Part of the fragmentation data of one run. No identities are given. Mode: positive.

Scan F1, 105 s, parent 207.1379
67.0549=13.1%;
85.0651=14.8%;
93.0701=13.1%;
95.0859=100.0%;
105.0700=24.2%;
107.0858=35.3%;
109.0652=11.9%;
119.0856=38.0%;
121.0649=5.4%;
121.1014=32.4%;
123.0805=88.7%;
129.0700=6.2%;
133.1010=13.4%;
137.0962=5.3%;
147.0806=11.9%;
147.1166=27.1%;
149.0959=79.9%;
151.0754=6.2%;
161.0596=55.5%;
161.0959=20.3%;
161.1323=38.3%;
163.1113=5.7%;
165.1273=20.0%;
171.1168=5.6%;
184.9687=29.6%;
189.0910=14.5%;
189.1271=43.4%;
207.1377=51.7%

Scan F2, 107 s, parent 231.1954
55.0548=14.0%;
57.0704=14.3%;
61.0112=4.3%;
67.0546=4.9%;
69.0703=23.4%;
79.0544=9.0%;
81.0703=55.3%;
83.0859=47.1%;
85.0654=18.5%;
93.0702=25.7%;
95.0857=80.3%;
97.1012=17.6%;
107.0857=58.6%;
109.1014=50.2%;
111.0805=14.6%;
111.1169=4.7%;
121.1012=91.8%;
122.1046=4.4%;
123.1169=17.5%;
135.1167=26.9%;
137.1323=16.1%;
149.1322=11.6%;
165.1638=8.8%;
177.1636=100.0%;
178.1670=11.0%;
195.1742=13.3%

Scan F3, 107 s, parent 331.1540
91.0545=14.7%;
95.0494=5.3%;
107.0492=4.9%;
119.0492=19.1%;
121.0648=5.3%;
129.0703=9.5%;
137.0595=83.7%;
149.0596=14.1%;
151.0752=100.0%;
157.0647=23.8%;
161.0595=18.8%;
161.0956=4.3%;
163.0755=26.7%;
165.0909=4.7%;
175.0753=8.4%;
189.0908=31.1%;
193.0659=7.9%;
195.0805=19.9%;
221.0594=11.8%;
221.0958=15.4%;
223.0761=17.8%;
225.0906=10.5%;
227.1063=54.8%;
253.0863=20.1%;
253.1208=30.0%;
255.1009=40.3%;
267.1018=13.6%;
285.1115=21.2%

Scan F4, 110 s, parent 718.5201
62.8681=1.1%;
63.8064=9.0%;
63.8102=11.7%;
189.7051=1.1%;
205.0470=8.4%;
329.5986=1.3%;
387.5786=1.4%;
718.5196=100.0%

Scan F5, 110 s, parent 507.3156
205.0477=0.7%;
266.1833=1.0%;
281.8730=0.7%;
303.0509=3.0%;
377.2032=1.3%;
379.2673=18.0%;
380.2694=1.3%;
507.3150=100.0%

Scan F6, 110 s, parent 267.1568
71.9297=5.0%;
74.0596=4.7%;
97.0649=4.5%;
105.0334=10.6%;
144.9469=7.2%;
175.0772=4.3%;
240.0130=4.3%;
249.1454=5.0%;
267.1560=100.0%

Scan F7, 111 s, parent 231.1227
55.0549=16.2%;
57.0342=12.7%;
69.0704=14.1%;
83.0859=100.0%;
93.0704=6.4%;
95.0859=5.3%;
111.0806=32.4%;
129.0905=6.5%;
139.0750=6.5%;
157.0858=17.3%;
175.0962=19.1%;
231.1223=5.5%

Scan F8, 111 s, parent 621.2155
113.0212=5.3%;
185.0418=8.2%;
203.0528=21.2%;
205.0469=24.5%;
232.0707=100.0%;
233.0776=22.1%;
249.0729=6.3%;
281.7366=4.4%;
381.1153=41.7%;
395.1292=48.1%;
459.1621=23.5%

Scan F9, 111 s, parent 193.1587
55.0548=8.4%;
69.0704=11.9%;
81.0702=21.1%;
83.0495=9.4%;
83.0860=8.0%;
93.0702=18.8%;
95.0858=32.5%;
97.0651=6.4%;
105.0700=22.2%;
107.0857=25.1%;
109.0649=20.0%;
109.1013=27.4%;
111.0806=7.8%;
119.0855=35.9%;
121.1012=11.5%;
123.0804=16.0%;
123.1168=15.4%;
133.0648=9.1%;
133.1010=28.0%;
135.1167=40.1%;
137.0959=22.7%;
147.1166=9.1%;
149.1322=15.6%;
151.1116=12.9%;
151.1479=6.2%;
161.0594=10.8%;
175.1479=54.8%;
193.1585=100.0%

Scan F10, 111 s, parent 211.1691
55.0549=18.0%;
57.0705=21.5%;
67.0548=22.0%;
69.0704=45.3%;
71.0497=23.8%;
81.0703=50.9%;
83.0495=26.9%;
83.0859=17.2%;
85.0287=18.5%;
85.0652=25.5%;
93.0702=32.6%;
95.0858=100.0%;
107.0857=47.5%;
109.0650=21.2%;
109.1013=80.9%;
111.0806=18.9%;
119.0855=39.6%;
121.1012=17.1%;
123.0805=16.4%;
123.1168=38.8%;
125.0961=23.5%;
133.1012=22.7%;
135.1167=69.5%;
137.0596=27.5%;
137.0959=29.1%;
175.1479=27.0%;
193.1584=29.3%;
211.1688=20.6%

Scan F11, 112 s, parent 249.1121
128.0623=6.1%;
129.0700=19.6%;
131.0856=35.7%;
133.0649=5.4%;
141.0699=5.8%;
143.0857=7.2%;
144.0568=6.5%;
145.0649=7.1%;
157.0649=17.4%;
159.0804=77.4%;
160.0839=5.9%;
161.0961=24.6%;
169.0761=6.2%;
170.0721=7.9%;
171.0802=17.0%;
173.0593=7.9%;
175.0758=5.3%;
187.0754=54.1%;
189.0910=27.9%;
198.0679=5.2%;
199.0752=9.8%;
203.0702=6.0%;
204.0780=35.1%;
205.0847=6.7%;
216.0783=11.7%;
221.1169=7.2%;
231.1015=21.3%;
249.1121=100.0%

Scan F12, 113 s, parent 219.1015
129.0699=16.4%;
131.0856=33.2%;
134.9562=5.3%;
141.0698=16.4%;
157.0647=22.7%;
158.0726=6.6%;
159.0804=33.6%;
161.0961=5.4%;
169.0646=15.0%;
170.0722=6.0%;
174.0675=47.9%;
175.0749=12.0%;
186.0679=13.6%;
189.0909=100.0%;
190.0941=7.2%;
191.1062=4.9%;
192.9623=7.9%;
201.0909=43.0%;
219.1014=45.0%

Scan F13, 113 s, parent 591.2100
64.0054=7.0%;
64.0092=7.7%;
95.0107=7.5%;
96.0185=5.9%;
112.0135=4.2%;
113.0209=15.1%;
185.0416=19.1%;
201.0370=17.3%;
202.0605=5.5%;
203.0524=49.2%;
209.0812=4.1%;
232.0704=100.0%;
233.0771=12.4%;
381.1254=5.8%;
591.2036=12.9%

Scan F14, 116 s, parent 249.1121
63.8856=9.3%;
105.0701=7.7%;
119.0856=8.7%;
129.0699=20.8%;
131.0852=39.7%;
133.0645=4.1%;
141.0695=4.1%;
143.0853=9.1%;
144.0566=8.0%;
145.0652=4.2%;
147.1166=12.8%;
157.0647=12.6%;
159.0803=91.6%;
161.0959=30.2%;
169.0757=7.2%;
170.0726=7.9%;
171.0800=17.4%;
173.0601=7.4%;
187.0752=48.0%;
188.0808=7.3%;
189.0906=28.4%;
199.0748=10.5%;
204.0778=37.8%;
216.0772=13.2%;
218.0929=6.0%;
221.1175=9.0%;
231.1017=27.3%;
249.1119=100.0%

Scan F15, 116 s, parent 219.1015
129.0698=13.4%;
131.0855=26.3%;
133.1010=4.4%;
134.9562=6.3%;
141.0696=16.9%;
145.1011=4.2%;
150.9512=5.0%;
157.0645=18.8%;
158.0722=6.6%;
159.0802=29.1%;
159.1164=6.0%;
169.0645=13.4%;
174.0674=48.0%;
175.0749=10.6%;
186.0674=12.1%;
189.0908=100.0%;
190.0942=7.8%;
191.1065=5.4%;
192.9626=5.7%;
201.0907=42.7%;
201.1635=4.4%;
202.0944=4.2%;
219.1014=36.0%

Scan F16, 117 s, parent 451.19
55.9042=1.8%;
64.0697=4.0%;
64.0732=28.3%;
71.0496=1.9%;
114.0913=2.4%;
147.0453=2.3%;
212.7832=2.3%;
245.0630=1.9%;
288.0583=3.7%;
289.0599=3.3%;
382.7566=2.1%;
391.1724=2.5%;
451.1940=100.0%

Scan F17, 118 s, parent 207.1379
67.0548=14.9%;
69.0340=5.6%;
69.0705=5.1%;
81.0703=5.6%;
85.0652=11.2%;
93.0702=7.7%;
95.0859=100.0%;
105.0702=11.8%;
107.0858=24.0%;
109.0651=5.0%;
109.1016=5.4%;
119.0856=30.6%;
121.1013=22.3%;
123.0805=89.5%;
123.1169=10.1%;
124.0838=5.5%;
131.0856=5.1%;
133.1013=7.9%;
137.0961=8.0%;
147.0804=9.4%;
147.1166=20.4%;
149.0960=56.1%;
151.0751=4.9%;
161.1323=30.1%;
165.1273=15.9%;
171.1168=6.5%;
189.1273=25.4%;
207.1377=33.1%

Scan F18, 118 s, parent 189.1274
69.0342=5.8%;
81.0704=4.1%;
84.0446=1.8%;
91.0545=3.3%;
93.0703=3.3%;
105.0700=12.9%;
107.0855=3.7%;
119.0856=25.9%;
129.0697=7.3%;
131.0854=8.9%;
133.0642=3.6%;
133.1012=15.0%;
135.0804=3.7%;
143.0854=4.9%;
144.9472=3.2%;
145.1011=5.3%;
147.0803=19.6%;
147.1166=22.0%;
156.0934=11.7%;
157.0650=7.9%;
159.1170=1.9%;
160.0879=3.5%;
161.0961=13.0%;
161.1322=26.9%;
171.1167=27.6%;
174.0674=16.8%;
174.1038=22.6%;
189.1272=100.0%

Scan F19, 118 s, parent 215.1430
69.0704=3.9%;
95.0857=4.4%;
114.0916=10.0%;
121.0648=2.6%;
129.0697=3.3%;
142.0776=10.0%;
145.0648=2.8%;
145.1010=11.5%;
155.0854=3.6%;
157.1012=11.9%;
158.0723=3.8%;
159.0803=19.0%;
159.1166=4.6%;
160.0882=3.9%;
161.0952=3.8%;
172.0880=2.5%;
173.0960=57.7%;
174.1007=4.9%;
175.1115=13.2%;
182.1088=2.5%;
185.1075=2.9%;
186.1037=13.7%;
187.1116=23.6%;
187.1478=8.4%;
197.1315=3.4%;
200.1194=7.3%;
215.1429=100.0%

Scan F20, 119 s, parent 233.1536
145.1013=6.4%;
157.1009=6.2%;
159.0804=9.8%;
173.0959=32.4%;
175.1115=7.6%;
186.1032=4.8%;
187.1116=13.0%;
187.1475=5.0%;
215.1428=100.0%;
216.1462=8.5%;
233.1533=8.8%

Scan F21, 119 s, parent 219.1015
63.9697=5.0%;
129.0699=17.5%;
131.0855=27.6%;
132.0892=5.1%;
141.0697=18.0%;
142.0728=4.2%;
157.0647=20.3%;
158.0717=9.0%;
159.0804=28.6%;
160.0835=7.0%;
169.0645=14.9%;
170.0705=7.6%;
174.0674=52.0%;
175.0730=16.0%;
186.0672=12.7%;
189.0908=100.0%;
190.0941=24.4%;
191.1077=4.7%;
201.0908=39.3%;
202.0944=11.1%;
219.1014=38.8%

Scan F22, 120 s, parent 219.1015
64.0072=6.9%;
129.0698=12.8%;
131.0855=29.3%;
141.0697=16.5%;
157.0646=16.6%;
158.0726=5.9%;
159.0803=29.3%;
169.0644=12.8%;
170.0719=5.2%;
174.0673=48.5%;
175.0748=11.4%;
186.0674=12.8%;
189.0908=100.0%;
190.0936=6.7%;
191.1066=7.1%;
201.0908=41.1%;
201.1635=4.2%;
219.1013=40.2%

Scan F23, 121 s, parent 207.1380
64.0433=18.1%;
69.0341=9.4%;
85.0653=7.1%;
91.0546=8.6%;
93.0703=7.3%;
95.0859=54.1%;
105.0700=16.1%;
107.0859=21.6%;
109.0651=9.7%;
119.0494=17.8%;
119.0857=22.2%;
121.0648=7.5%;
121.1013=13.8%;
123.0806=51.8%;
123.1170=10.2%;
133.1010=7.5%;
147.0440=18.6%;
147.0806=11.1%;
147.1169=20.8%;
149.0961=100.0%;
151.0753=11.0%;
161.1323=21.3%;
165.1272=16.4%;
171.1169=9.7%;
175.0394=11.8%;
184.9695=16.7%;
189.1273=33.0%;
207.1378=62.6%

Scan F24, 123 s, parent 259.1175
55.0185=54.5%;
69.0340=10.4%;
69.0704=9.5%;
73.0289=9.9%;
81.0340=10.3%;
85.0288=10.6%;
97.0287=6.4%;
97.0651=100.0%;
99.0441=4.0%;
109.0287=6.3%;
115.0754=11.9%;
127.0386=4.1%

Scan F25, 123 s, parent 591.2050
95.0107=6.4%;
96.0185=4.6%;
112.0131=4.5%;
113.0211=16.1%;
185.0421=18.2%;
201.0364=18.5%;
202.0600=6.6%;
203.0522=23.4%;
232.0702=100.0%;
233.0768=12.3%;
381.1305=12.0%;
591.2037=6.1%

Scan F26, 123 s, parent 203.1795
55.0549=5.8%;
67.0548=6.4%;
69.0705=10.2%;
81.0704=24.6%;
84.9601=6.1%;
91.0545=4.6%;
93.0702=10.1%;
95.0859=66.8%;
105.0702=35.4%;
107.0857=21.3%;
109.1014=54.6%;
119.0857=43.9%;
121.1013=26.2%;
123.1169=27.7%;
133.1012=34.0%;
135.1169=4.1%;
147.1168=87.5%;
148.1197=5.7%;
160.1249=5.1%;
161.1324=26.3%;
175.1479=6.6%;
203.1794=100.0%

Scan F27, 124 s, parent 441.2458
203.0524=88.6%;
204.0563=4.1%;
234.9902=6.0%;
254.0602=4.6%;
365.0681=10.5%;
441.2462=100.0%

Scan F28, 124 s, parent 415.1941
114.0914=5.0%;
193.1203=3.5%;
245.0629=58.2%;
415.1935=100.0%

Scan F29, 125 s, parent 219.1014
64.0146=5.3%;
64.0184=8.7%;
95.0856=5.2%;
105.0698=4.8%;
107.0856=5.9%;
119.0855=5.0%;
129.0698=13.7%;
131.0854=32.5%;
133.1010=5.1%;
141.0695=16.9%;
145.1011=7.1%;
157.0647=18.5%;
158.0724=7.4%;
159.0802=34.9%;
159.1165=9.8%;
161.1323=6.0%;
169.0643=12.9%;
170.0723=6.3%;
174.0673=53.0%;
175.0751=17.8%;
186.0674=12.8%;
189.0907=100.0%;
190.0943=5.5%;
191.1062=5.5%;
192.9615=7.7%;
201.0907=41.8%;
201.1635=13.5%;
219.1012=50.8%

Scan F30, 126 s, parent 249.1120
128.0618=6.3%;
129.0699=20.6%;
131.0854=33.3%;
133.1013=5.0%;
141.0698=6.4%;
143.0854=8.6%;
144.0571=7.9%;
145.0645=7.5%;
157.0647=17.6%;
159.0802=68.9%;
160.0835=8.2%;
161.0959=22.0%;
169.0759=6.3%;
170.0725=6.7%;
171.0798=18.7%;
173.0591=8.8%;
187.0751=50.1%;
188.0798=5.0%;
189.0909=28.7%;
199.0753=9.2%;
203.0698=5.4%;
204.0779=33.3%;
205.0835=5.6%;
216.0772=10.7%;
218.0934=5.6%;
221.1173=7.1%;
231.1014=22.3%;
249.1117=100.0%

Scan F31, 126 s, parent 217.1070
55.0549=10.4%;
83.0496=20.2%;
85.0652=4.1%;
87.0444=5.8%;
89.0236=4.6%;
89.0601=9.0%;
101.0600=15.0%;
111.0442=65.2%;
127.0754=9.0%;
129.0546=10.4%;
155.0701=100.0%;
156.0734=5.6%;
157.0108=6.6%;
173.0807=40.1%;
217.1065=20.7%

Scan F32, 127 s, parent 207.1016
149.0961=4.8%;
151.0753=4.9%;
161.0596=13.1%;
175.0753=6.5%;
176.0831=100.0%;
177.0884=10.4%;
192.0780=8.5%;
207.1015=25.9%

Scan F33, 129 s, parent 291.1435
55.0185=59.6%;
69.0705=6.4%;
71.0496=6.0%;
81.0339=33.3%;
97.0651=100.0%;
109.0285=33.9%;
115.0751=5.1%;
127.0390=7.5%

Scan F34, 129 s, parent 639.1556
69.0341=4.9%;
73.0289=10.4%;
85.0289=9.3%;
97.0286=5.8%;
109.0286=5.6%;
114.0914=9.5%;
127.0390=16.5%;
145.0495=5.9%;
187.0600=7.8%;
303.0496=100.0%;
304.0531=6.7%;
345.0605=4.6%

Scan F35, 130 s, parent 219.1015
63.9044=6.4%;
129.0699=14.7%;
131.0856=28.4%;
141.0698=16.1%;
157.0647=19.9%;
158.0724=6.5%;
159.0803=29.4%;
169.0644=14.6%;
170.0721=5.4%;
174.0674=46.3%;
175.0749=14.5%;
186.0672=11.8%;
189.0909=100.0%;
190.0940=9.5%;
191.1062=7.3%;
201.0909=41.1%;
219.1014=42.0%

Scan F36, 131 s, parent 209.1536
55.0550=24.4%;
69.0340=24.4%;
81.0703=20.9%;
83.0495=28.3%;
93.0702=26.8%;
95.0494=32.7%;
95.0859=33.2%;
99.0807=20.8%;
107.0857=67.7%;
109.0650=39.9%;
109.1014=26.8%;
121.0648=33.6%;
121.1013=48.0%;
125.0961=100.0%;
133.1010=37.1%;
135.0805=33.5%;
149.0597=38.6%;
149.0960=77.4%;
149.1324=29.2%;
151.1117=54.9%;
153.0908=41.9%;
163.1477=26.3%;
173.1325=26.6%;
177.0544=36.5%;
185.9275=25.1%;
191.1429=42.8%;
203.9382=59.1%;
209.1535=58.6%

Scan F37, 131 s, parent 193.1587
55.0549=6.9%;
64.0079=8.5%;
69.0704=12.7%;
81.0703=20.3%;
83.0497=8.4%;
83.0860=8.7%;
93.0702=16.4%;
95.0493=5.7%;
95.0859=30.4%;
105.0701=20.5%;
107.0858=23.0%;
109.0650=21.4%;
109.1013=29.2%;
111.0805=7.2%;
119.0856=38.0%;
121.1012=13.7%;
123.0804=16.2%;
123.1170=13.9%;
133.0648=13.8%;
133.1011=30.7%;
135.1167=43.4%;
137.0959=22.4%;
147.1165=8.9%;
149.1323=17.9%;
151.1117=12.8%;
161.0594=11.4%;
175.1480=53.6%;
193.1586=100.0%

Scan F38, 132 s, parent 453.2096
63.9661=13.3%;
96.0811=4.4%;
109.1282=0.8%;
114.0914=15.2%;
158.9615=0.9%;
195.9453=0.8%;
209.1649=5.4%;
210.1687=0.7%;
226.1916=1.0%;
227.1754=1.3%;
228.1595=3.9%;
245.0623=1.6%;
291.1568=1.0%;
302.3141=0.8%;
322.2483=2.0%;
336.1523=0.8%;
453.2091=100.0%

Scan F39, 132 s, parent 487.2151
275.0724=0.9%;
317.0848=0.8%;
335.0946=19.1%;
336.0984=1.8%;
355.1720=3.8%;
487.2148=100.0%

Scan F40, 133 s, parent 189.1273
69.0339=6.0%;
105.0702=9.2%;
119.0856=19.0%;
129.0697=7.7%;
131.0853=6.8%;
133.1010=8.9%;
145.1012=24.3%;
147.0805=8.4%;
147.1167=23.9%;
156.0932=34.0%;
157.0647=4.9%;
159.1170=15.5%;
161.0963=8.3%;
161.1325=6.1%;
171.1166=79.4%;
172.1200=6.0%;
174.0674=5.0%;
174.1038=10.9%;
189.1272=100.0%

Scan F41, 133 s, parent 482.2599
63.9131=8.2%;
63.9168=14.4%;
69.0341=14.6%;
71.0497=15.9%;
81.0705=9.6%;
85.0287=13.4%;
87.0445=17.9%;
93.0701=13.3%;
96.0812=5.1%;
97.0287=23.7%;
107.0858=7.2%;
114.0914=46.7%;
115.0391=31.2%;
133.0494=22.0%;
135.1168=34.8%;
153.1272=100.0%;
154.1309=6.0%;
209.1647=5.7%;
228.1585=10.0%

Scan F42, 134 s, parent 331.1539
91.0547=10.5%;
119.0492=22.4%;
121.0648=7.1%;
129.0697=12.3%;
131.0489=7.3%;
137.0597=100.0%;
149.0598=16.8%;
151.0753=99.7%;
157.0645=18.5%;
161.0596=20.5%;
161.0961=9.4%;
163.0751=24.6%;
174.0675=8.7%;
189.0909=32.0%;
193.1012=7.6%;
195.0805=19.3%;
221.0606=16.2%;
221.0954=14.5%;
223.0749=15.0%;
225.0908=14.9%;
227.1066=52.9%;
249.0916=7.2%;
253.0859=28.6%;
253.1224=27.1%;
255.1017=33.0%;
267.1021=13.4%;
272.1031=8.7%;
285.1115=24.2%

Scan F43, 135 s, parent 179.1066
63.9619=3.0%;
81.0704=2.5%;
91.0546=4.1%;
93.0703=12.1%;
95.0495=2.7%;
95.0859=2.2%;
105.0702=9.2%;
107.0858=28.6%;
109.1015=4.1%;
119.0857=4.6%;
121.0649=5.5%;
123.1168=3.1%;
133.1012=53.0%;
134.1044=3.0%;
134.9562=7.4%;
135.1168=3.2%;
137.0594=3.3%;
150.9511=5.8%;
151.1117=3.0%;
152.9664=2.2%;
161.0960=27.1%;
179.1066=100.0%

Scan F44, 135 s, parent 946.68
475.3284=1.0%;
493.3371=0.9%;
588.4135=0.6%;
832.5847=0.9%;
946.6744=100.0%

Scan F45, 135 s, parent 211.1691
55.0549=7.3%;
67.0548=8.9%;
69.0340=7.7%;
69.0704=16.8%;
81.0703=16.9%;
83.0496=11.7%;
83.0860=9.4%;
93.0702=7.1%;
95.0859=35.0%;
105.0703=4.2%;
107.0858=18.8%;
109.0650=12.8%;
109.1014=100.0%;
110.1047=5.1%;
119.0856=20.4%;
121.1012=10.7%;
123.0805=12.8%;
123.1168=10.1%;
133.1011=18.0%;
135.1167=73.4%;
136.1201=4.9%;
137.0960=18.0%;
149.1324=6.8%;
151.1117=10.0%;
151.1479=15.0%;
167.0701=7.8%;
175.1480=16.8%;
193.1585=12.3%

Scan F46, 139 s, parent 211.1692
55.0549=12.1%;
67.0550=12.3%;
69.0704=23.9%;
71.0498=15.5%;
81.0703=30.2%;
83.0497=14.3%;
83.0860=15.1%;
93.0702=19.6%;
95.0859=61.8%;
105.0699=16.1%;
107.0857=36.4%;
109.0650=16.5%;
109.1014=100.0%;
119.0855=29.7%;
121.1013=14.6%;
123.0805=15.7%;
123.1168=24.0%;
125.0959=11.2%;
133.1010=27.8%;
135.1168=82.8%;
137.0593=11.3%;
137.0960=24.3%;
149.1321=10.9%;
151.1118=13.6%;
151.1481=12.6%;
167.0701=33.5%;
175.1481=21.7%;
193.1584=19.4%

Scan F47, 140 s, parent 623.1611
61.0291=4.2%;
64.0474=7.1%;
69.0341=5.2%;
73.0290=12.3%;
85.0289=8.5%;
97.0286=6.8%;
109.0285=5.0%;
127.0390=17.4%;
145.0493=6.4%;
187.0602=8.5%;
287.0548=100.0%;
288.0584=9.5%;
329.0648=5.2%

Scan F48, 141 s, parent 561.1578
229.0674=4.7%;
249.0521=31.6%;
267.0632=11.8%;
317.0840=100.0%;
321.0574=10.5%;
335.0944=52.6%;
373.1847=7.7%;
453.0975=4.9%;
517.1700=8.6%;
561.1559=14.4%

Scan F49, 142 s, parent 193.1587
55.0549=10.3%;
67.0548=7.2%;
69.0341=12.8%;
69.0705=16.0%;
81.0704=25.8%;
83.0497=21.3%;
83.0860=10.7%;
93.0703=15.1%;
95.0859=40.4%;
105.0702=19.4%;
107.0858=24.2%;
109.0651=20.3%;
109.1014=49.3%;
111.0807=7.9%;
119.0857=37.4%;
121.1014=17.6%;
123.0806=33.1%;
123.1169=24.2%;
133.0648=10.6%;
133.1012=30.4%;
135.1169=60.0%;
137.0961=25.2%;
147.1168=7.2%;
149.1325=16.3%;
151.1118=10.3%;
161.0596=10.0%;
175.1481=49.3%;
193.1588=100.0%

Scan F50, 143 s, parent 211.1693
55.0550=7.0%;
67.0548=9.5%;
69.0341=7.8%;
69.0705=18.4%;
81.0704=19.1%;
83.0497=13.2%;
83.0861=12.1%;
85.0653=6.5%;
93.0703=9.1%;
95.0859=42.1%;
105.0703=5.9%;
107.0858=22.1%;
109.0651=14.8%;
109.1015=100.0%;
110.1048=6.6%;
119.0857=21.4%;
121.1013=11.7%;
123.0805=14.6%;
123.1170=13.7%;
133.1013=17.8%;
135.1169=78.3%;
136.1203=5.9%;
137.0960=19.9%;
149.1327=6.6%;
151.1118=10.6%;
151.1480=13.8%;
175.1481=19.8%;
193.1588=14.8%

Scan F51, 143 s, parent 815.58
814.5793=100.0%;
815.5825=92.0%

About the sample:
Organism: Euphorbiaceae
Acquired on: Q-Exactive Plus
Study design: A collection of crude ethyl acetate extracts from New Caledonian Euphorbiaceae plant species, profiled by untargeted LC-MS/MS for natural product discovery and molecular networking. Each run is a different plant sample, so there is no designed comparison between conditions.
Preparation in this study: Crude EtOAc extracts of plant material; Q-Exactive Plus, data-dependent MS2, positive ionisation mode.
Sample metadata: setting: New Caledonia; extract: ethyl acetate; material: plant crude extract; method: Q-Exactive Plus, ddMS2, positive mode
Study: New Caledonian Euphorbiaceae part1
